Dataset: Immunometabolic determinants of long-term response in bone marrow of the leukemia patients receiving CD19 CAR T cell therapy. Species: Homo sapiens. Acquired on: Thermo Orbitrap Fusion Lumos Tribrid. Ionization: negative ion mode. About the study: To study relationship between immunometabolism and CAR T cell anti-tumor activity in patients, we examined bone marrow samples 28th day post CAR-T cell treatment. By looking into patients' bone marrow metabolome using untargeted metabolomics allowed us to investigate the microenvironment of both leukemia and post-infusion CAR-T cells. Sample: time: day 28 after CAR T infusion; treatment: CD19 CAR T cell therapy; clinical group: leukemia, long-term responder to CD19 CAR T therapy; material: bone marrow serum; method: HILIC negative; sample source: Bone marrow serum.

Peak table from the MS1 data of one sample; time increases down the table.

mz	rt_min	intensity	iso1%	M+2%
331.9843	3.95	1.8e5	-	-
259.9993	3.95	1.0e5	-	-
591.3914	3.95	9.4e4	48	-
612.3891	3.95	8.8e4	-	-
202.0334	3.95	8.4e4	-	-
622.3374	3.95	6.7e4	-	-
99.0087	3.96	3.0e5	-	-
117.0582	3.97	4.8e5	-	-
117.0619	3.97	8.6e4	-	-
257.1013	3.98	8.3e4	-	-
365.2675	3.98	7.0e4	-	-
311.1854	3.99	6.7e4	-	-
113.0243	4.01	7.5e5	-	-
295.1035	4.01	3.7e5	-	-
118.0590	4.02	9.9e5	-	-
151.0262	4.02	3.0e5	-	-
71.0502	4.02	1.4e5	-	-
199.9782	4.02	7.9e4	-	-
119.0599	4.05	1.3e5	-	-
347.0734	4.06	9.9e5	-	-
286.0150	4.07	3.8e5	-	-
309.0829	4.07	7.9e4	-	-
348.0768	4.09	1.4e5	-	-
114.9898	4.09	6.8e4	-	-
257.1759	4.10	7.5e4	-	-
134.8946	4.11	5.0e5	-	-
136.8916	4.11	1.6e5	-	-
211.9768	4.11	1.5e5	-	-
112.0590	4.11	9.0e4	-	-
349.0891	4.11	6.5e4	-	-
88.0040	4.12	1.3e5	-	-
140.9863	4.14	7.2e4	-	-
412.0219	4.15	2.0e5	-	-
359.1098	4.15	9.8e4	-	-
285.2072	4.15	7.3e4	-	-
303.0835	4.16	1.1e6	-	-
325.0655	4.16	4.8e5	13	-
239.0597	4.16	3.8e5	-	-
366.1536	4.16	2.4e5	-	-
307.0615	4.16	2.3e5	21	-
179.0349	4.16	1.5e5	-	-
287.0031	4.16	1.2e5	-	-
555.2388	4.16	7.6e4	-	-
203.9731	4.16	7.3e4	-	-
200.0024	4.16	7.0e4	-	-
469.1720	4.16	6.9e4	-	-
104.0100	4.16	6.5e4	-	-
122.9757	4.17	1.0e6	-	-
152.0353	4.18	2.3e5	-	-
225.1133	4.18	1.2e5	-	-
342.9876	4.18	9.0e4	-	-
140.0353	4.19	1.5e5	-	-
363.1413	4.19	1.2e5	-	-
227.0538	4.19	1.1e5	-	-
112.0603	4.19	7.2e4	-	-
581.3219	4.19	7.1e4	-	-
523.1938	4.20	8.6e4	-	-
181.0718	4.21	5.7e5	-	-
121.0506	4.21	4.4e5	-	-
360.9983	4.21	2.1e5	-	-
537.2462	4.21	1.6e5	-	-
304.0869	4.21	1.5e5	-	-
112.0575	4.21	1.4e5	-	-
487.1323	4.21	1.1e5	-	-
122.0247	4.21	1.1e5	-	-
275.0763	4.21	1.0e5	-	-
243.0810	4.21	8.7e4	-	-
112.0541	4.22	7.9e5	6	-
357.0553	4.22	7.3e5	-	-
243.0691	4.22	2.3e5	-	-
243.0766	4.22	2.2e5	-	-
291.0334	4.22	1.8e5	-	-
495.1184	4.22	1.1e5	-	-
94.0298	4.22	6.7e4	-	-
281.0360	4.23	9.6e5	-	-
368.9841	4.23	7.0e4	-	-
200.0564	4.25	3.5e5	-	-
124.9715	4.25	6.6e4	-	-
82.0298	4.26	1.7e5	-	-
145.0142	4.26	6.5e4	-	-
110.0248	4.27	5.6e5	-	-
305.0992	4.27	3.5e5	-	-
353.0604	4.27	2.0e5	-	-
448.1366	4.27	1.0e5	-	-
328.0788	4.27	7.2e4	-	-
113.0549	4.28	1.2e6	9	-
379.1010	4.28	8.9e5	17	-
111.0200	4.28	4.9e5	-	-
112.0492	4.28	2.7e5	-	-
282.0394	4.28	1.3e5	-	-
358.0587	4.28	8.6e4	-	-
257.9473	4.28	7.7e4	-	-
401.0830	4.29	1.4e5	-	-
334.0975	4.30	1.0e5	-	-
99.0087	4.31	3.5e5	-	-
246.0813	4.31	3.4e5	19	-
84.0091	4.31	9.4e4	-	-
142.9986	4.32	2.6e5	-	-
135.0407	4.32	1.6e5	-	-
155.0462	4.32	1.0e5	-	-
174.0408	4.33	7.3e4	-	-
223.0473	4.34	3.2e5	-	-
308.0737	4.34	2.0e5	-	-
283.0517	4.34	1.0e5	-	-
137.0379	4.34	7.4e4	-	-
333.0942	4.35	6.5e5	-	-
305.0127	4.35	2.1e5	-	-
381.1167	4.35	1.3e5	-	-
192.9898	4.35	9.5e4	-	-
261.0251	4.35	8.2e4	-	-
136.0393	4.35	7.8e4	-	-
281.0544	4.36	3.5e5	-	-
137.0354	4.36	1.3e5	-	-
294.0552	4.36	9.7e4	-	-
313.1195	4.38	1.2e5	-	-
127.0513	4.39	1.2e5	-	-
158.9451	4.41	1.5e5	-	-
181.0367	4.41	6.9e4	-	-
325.2021	4.41	6.6e4	-	-
245.0292	4.42	1.2e6	9	-
136.0282	4.42	8.1e5	7	-
630.3651	4.42	3.9e5	35	-
234.9565	4.42	3.8e5	-	-
277.0863	4.42	1.2e5	-	-
223.9640	4.42	8.6e4	-	-
429.2146	4.42	7.3e4	-	-
364.0120	4.42	6.7e4	-	-
293.0518	4.43	6.9e5	-	-
284.0889	4.43	2.7e5	-	-
332.9917	4.43	6.6e4	-	-
135.0342	4.45	1.1e6	-	-
217.0342	4.45	4.8e5	-	-
658.3961	4.45	1.2e5	-	-
261.0033	4.45	7.4e4	-	-
303.9907	4.46	3.1e5	-	-
340.1052	4.46	9.9e4	-	-
656.3802	4.46	7.5e4	-	-
158.9469	4.46	7.5e4	-	-
135.0372	4.47	5.6e5	13	-
93.0287	4.47	1.1e5	-	-
654.3653	4.47	9.9e4	-	-
482.2846	4.47	7.2e4	-	-
238.9129	4.47	7.2e4	-	-
149.0278	4.48	1.8e5	-	-
171.0079	4.48	1.5e5	-	-
220.0088	4.48	1.4e5	-	-
230.0493	4.49	2.2e5	-	-
178.2965	4.49	1.0e5	-	-
196.0476	4.49	6.5e4	-	-
257.0780	4.50	1.7e5	-	-
175.0975	4.50	1.2e5	-	-
146.9658	4.50	1.0e5	-	-
355.0275	4.50	8.8e4	-	-
92.0278	4.50	7.0e4	-	-
194.9058	4.51	1.8e5	-	-
135.0448	4.51	9.9e4	-	-
143.0350	4.51	7.0e4	-	-
144.9673	4.52	9.7e4	-	-
481.2811	4.54	1.9e5	-	-
285.8879	4.54	6.7e4	-	-
193.0717	4.55	2.8e5	-	-
229.0485	4.55	7.1e4	-	-
253.0930	4.56	1.2e6	11	-
205.0700	4.56	2.5e5	-	-
240.0362	4.56	1.4e5	-	-
556.3315	4.56	6.7e4	-	-
160.9356	4.57	4.4e5	-	-
305.2157	4.57	1.5e5	-	-
314.0647	4.57	9.6e4	-	-
161.9356	4.58	7.3e4	-	-
87.0104	4.60	6.7e5	-	-
403.1741	4.61	1.1e5	-	-
256.0939	4.62	9.4e4	-	-
178.2963	4.63	7.2e4	-	-
232.0593	4.64	1.4e5	-	-
87.0128	4.64	1.0e5	-	-
169.0118	4.65	4.3e5	-	-
226.9266	4.65	6.9e4	-	-
161.0356	4.66	1.2e5	-	-
142.9441	4.66	7.9e4	-	-
284.0832	4.66	7.3e4	-	-
265.0565	4.68	6.0e5	12	-
102.0196	4.68	1.1e5	-	-
248.9603	4.68	8.1e4	-	-
275.0232	4.68	7.3e4	-	-
161.9136	4.68	7.0e4	-	-
171.9864	4.69	1.8e5	-	-
290.9688	4.69	1.3e5	-	-
83.0251	4.69	1.2e5	-	-
146.9084	4.69	7.2e4	-	-
610.3734	4.70	4.2e5	31	-
606.3425	4.70	2.8e5	-	-
263.9497	4.70	1.3e5	-	-
212.9805	4.70	8.5e4	-	-
582.3421	4.71	1.1e6	35	-
197.0068	4.71	1.0e6	8	-
255.9681	4.71	8.5e5	13	-
88.0121	4.71	6.4e5	-	-
87.0111	4.71	5.0e5	-	-
232.0285	4.71	2.6e5	-	-
